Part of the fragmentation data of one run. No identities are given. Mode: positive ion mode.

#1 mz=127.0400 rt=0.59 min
above 15% of base peak:
84.961	127.042
below 15%:
82.066	99.041	108.048	109.024	110.065

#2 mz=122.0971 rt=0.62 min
above 15% of base peak:
105.072	122.098
below 15%:
88.020	103.054	106.071	109.030

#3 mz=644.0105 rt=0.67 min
above 15% of base peak:
496.913	644.008
below 15%:
232.923	233.060	265.947	267.870	306.018	310.917	331.986	351.084	351.121	373.071	376.667	386.147	411.029	418.917	502.962	511.943	551.442	603.023	639.994

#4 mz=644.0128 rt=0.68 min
above 15% of base peak:
644.007
below 15%:
197.115	224.879	233.127	236.857	268.807	300.924	316.928	326.870	333.918	350.978	358.933	444.091	444.751	448.847	479.459	501.373	575.755	622.893

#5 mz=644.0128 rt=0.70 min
above 15% of base peak:
422.928	644.011
below 15%:
196.065	208.953	209.099	278.975	303.041	309.992	311.957	313.214	343.902	352.982	359.930	374.873	397.050	398.934	414.846	417.977	421.181	422.759	447.018	485.352	495.936	506.872	518.937	532.777	538.786	602.032

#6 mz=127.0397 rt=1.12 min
above 15% of base peak:
84.960	109.028	127.041
below 15%:
98.063	98.997	99.045

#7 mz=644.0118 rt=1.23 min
above 15% of base peak:
644.014
below 15%:
127.946	202.041	204.967	223.018	224.921	239.009	244.862	277.104	318.869	375.361	377.934	382.889	400.873	408.944	414.834	462.861	464.916	471.229	474.732	475.065	492.963	498.166	503.380	562.007	622.027

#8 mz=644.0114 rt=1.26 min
above 15% of base peak:
644.015
below 15%:
216.997	219.104	232.843	278.962	290.958	300.971	302.879	332.921	337.925	361.964	428.836	438.007	445.010	456.973	457.982	469.128	484.998	504.966	512.885	513.974	519.513	521.996	523.032	542.436	553.927	576.009	581.099

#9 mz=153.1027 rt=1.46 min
above 15% of base peak:
153.103
below 15%:
99.044	110.074	113.966	122.081	125.060	128.023	131.046	134.947	135.087	135.115	136.104	138.064	147.031

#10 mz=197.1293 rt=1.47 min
above 15% of base peak:
98.061	197.131
below 15%:
106.063	124.114	153.055	154.076	155.891	161.134	169.112	174.950	174.973	178.967

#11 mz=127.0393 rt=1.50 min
above 15% of base peak:
84.960	127.039
below 15%:
82.040	84.080	102.972	108.044	109.028	119.004

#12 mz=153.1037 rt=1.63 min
above 15% of base peak:
110.014	119.019	123.091	123.154	135.091	153.102
below 15%:
81.065	93.022	97.992	99.025	110.072	112.966	117.009	122.069	122.091	128.988	130.968	131.978	134.943	136.092	137.032	137.078	151.036

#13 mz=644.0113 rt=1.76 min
above 15% of base peak:
507.336	644.014
below 15%:
225.061	235.132	255.991	289.061	313.061	316.096	340.951	381.001	381.122	403.043	409.471	410.888	420.045	431.016	444.909	444.978	465.101	474.764	486.845	492.872	511.438	515.474	526.936	556.827	561.244

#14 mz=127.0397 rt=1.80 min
above 15% of base peak:
84.962	109.026	127.041
below 15%:
91.056	98.060	102.964	108.041	111.995	115.028	120.986

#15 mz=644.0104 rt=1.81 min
above 15% of base peak:
644.014
below 15%:
174.961	183.009	196.883	264.845	268.825	306.050	325.899	336.374	340.901	381.955	386.885	411.003	416.979	438.925	441.469	451.992	460.393	463.378	468.876	479.953	486.948	500.935	505.115	508.565	521.202	617.567	623.042	641.201

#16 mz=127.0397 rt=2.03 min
above 15% of base peak:
84.960	127.041
below 15%:
84.045	84.943	85.964	101.019	102.971	108.043	109.030	120.981

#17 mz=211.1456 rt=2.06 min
above 15% of base peak:
86.096	211.146
below 15%:
81.000	85.064	98.058	114.090	116.006	123.110	125.981	141.991	143.989	150.066	154.074	160.052	166.124	166.967	167.124	168.964	169.097	169.960	171.032	173.015	183.124	183.153	184.165	184.996	188.975	190.086

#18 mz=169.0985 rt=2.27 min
above 15% of base peak:
150.065	169.101
below 15%:
86.953	98.060	122.072	123.075	124.030	125.095	126.093	130.010	140.090	140.989	142.109	163.022

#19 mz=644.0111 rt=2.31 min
above 15% of base peak:
644.011
below 15%:
122.056	131.069	162.069	176.922	192.886	193.905	194.990	212.138	227.933	233.129	247.932	266.868	267.119	269.104	304.943	326.882	351.006	366.810	376.847	381.084	402.009	414.967	415.091	432.959	459.069	460.006	462.885	464.001	465.985	488.876	507.490	513.499	579.912	619.971	620.766

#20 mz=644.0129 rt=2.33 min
above 15% of base peak:
228.906	290.013	415.966	644.012
below 15%:
198.895	212.971	233.127	251.055	308.927	320.929	323.921	336.808	340.886	347.929	348.963	356.897	382.808	392.782	397.089	406.850	410.343	425.030	438.043	447.979	457.795	470.291	470.904	475.131	494.357	498.500	540.812	542.838	543.020	562.016	602.014	609.359

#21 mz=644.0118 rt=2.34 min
above 15% of base peak:
496.003	644.013
below 15%:
167.940	172.873	181.080	186.072	219.964	254.963	262.835	270.087	274.889	292.825	295.191	316.922	344.993	353.074	362.998	366.862	367.653	378.877	378.950	380.928	401.999	404.332	404.884	430.054	436.021	447.054	449.859	463.993	476.937	540.710	556.918	559.117	570.811	620.592

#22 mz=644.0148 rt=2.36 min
above 15% of base peak:
644.015
below 15%:
173.137	215.009	220.988	264.862	272.989	280.112	291.006	293.738	295.006	326.128	338.838	370.858	374.760	374.870	376.909	385.435	396.906	406.877	427.763	437.876	442.461	448.388	456.190	481.261	520.778	621.985	626.283

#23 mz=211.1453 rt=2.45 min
above 15% of base peak:
211.146
below 15%:
84.962	86.099	87.096	95.087	113.068	114.094	115.097	131.058	138.127	141.095	152.066	154.070	155.159	164.003	167.061	168.969	169.079	172.997	184.152	185.164	193.081	193.106

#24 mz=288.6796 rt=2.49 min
above 15% of base peak:
110.072	116.070	117.076	223.158	251.153
below 15%:
80.950	86.098	90.984	98.975	113.059	138.067	151.073	155.108	159.080	161.011	164.923	174.067	178.139	180.042	183.007	183.161	189.021	207.998	211.060	215.026	234.133	238.037	243.038	247.200	264.014	264.998	265.116	271.128	286.207	287.139

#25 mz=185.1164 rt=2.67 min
above 15% of base peak:
84.961	162.009	163.115	185.117
below 15%:
102.956	128.024	129.043	139.070	151.972	161.077	162.969	164.072	180.020	181.127

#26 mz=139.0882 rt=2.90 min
above 15% of base peak:
121.077	139.088
below 15%:
82.062	97.993	120.072	121.049	137.056

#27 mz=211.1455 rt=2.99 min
above 15% of base peak:
86.097	211.146
below 15%:
86.957	110.066	114.095	115.092	137.059	138.132	147.947	150.995	154.073	156.134	156.158	164.927	168.105	169.076	169.995	172.116	183.153	193.052	193.075	194.111

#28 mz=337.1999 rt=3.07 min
above 15% of base peak:
293.176	337.198
below 15%:
140.004	156.074	170.940	189.084	205.922	219.113	220.066	224.903	250.133	254.113	268.140	270.920	276.899	277.154	289.123	290.034	293.150	296.981	302.121	304.032	311.163	312.948	321.129

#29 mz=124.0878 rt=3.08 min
above 15% of base peak:
124.089
below 15%:
105.069	106.074	108.019	113.960

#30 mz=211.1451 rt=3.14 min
above 15% of base peak:
211.147
below 15%:
84.966	86.097	98.049	112.965	115.963	131.074	131.935	138.128	145.102	154.070	155.161	167.160	169.985	183.131	184.156	193.081	204.839

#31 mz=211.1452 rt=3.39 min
above 15% of base peak:
114.093	211.147
below 15%:
83.086	85.029	86.083	86.096	97.996	98.061	102.973	109.080	136.101	137.074	167.085	169.988	178.927	182.117	183.143	185.164	192.072

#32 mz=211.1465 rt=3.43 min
above 15% of base peak:
98.063	211.144
below 15%:
86.094	99.064	109.062	114.079	114.092	115.096	128.089	129.978	138.032	138.124	143.999	147.090	153.060	153.153	154.073	155.085	157.021	162.005	168.036	168.150	168.945	169.080	174.968	177.008	183.150	192.081	209.130

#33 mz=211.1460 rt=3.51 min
above 15% of base peak:
211.147
below 15%:
86.098	96.087	110.083	114.088	124.108	128.989	137.094	138.127	139.050	142.052	150.070	154.072	185.151	194.846

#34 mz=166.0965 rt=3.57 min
above 15% of base peak:
84.960	120.083	124.089	125.987
below 15%:
112.029	120.053	121.034	121.067	123.093	124.001	125.073	136.080	138.056	139.121	140.047	147.043	153.964	163.065

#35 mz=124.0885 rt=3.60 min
above 15% of base peak:
124.088
below 15%:
84.958	102.962	106.081

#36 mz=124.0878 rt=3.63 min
above 15% of base peak:
124.087
below 15%:
84.959	106.065	109.024

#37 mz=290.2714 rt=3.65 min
above 15% of base peak:
111.084	122.082	128.076	139.137	152.069	158.925	187.984	239.116	241.274	242.248	243.177	243.257

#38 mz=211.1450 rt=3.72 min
above 15% of base peak:
86.097	183.152	211.146
below 15%:
84.960	87.072	98.061	102.874	113.964	114.095	123.093	138.131	146.997	149.938	167.153	169.079	181.098	183.098	184.018	189.093	192.192	194.123	196.779	202.967

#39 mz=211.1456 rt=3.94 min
above 15% of base peak:
114.093	211.148
below 15%:
87.098	109.089	138.125	150.995	154.077	168.072	169.106	183.133	193.091

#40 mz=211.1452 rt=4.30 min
above 15% of base peak:
86.095	98.061	154.083	169.989	183.153	211.147
below 15%:
90.904	94.069	114.093	138.129	150.076	169.084	175.074	187.076	189.003

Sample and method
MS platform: maXis 4G
Run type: blank
Method: direct injection, maXis 4G
Dataset: AMG Bloom Attack untreated supernatant
MassIVE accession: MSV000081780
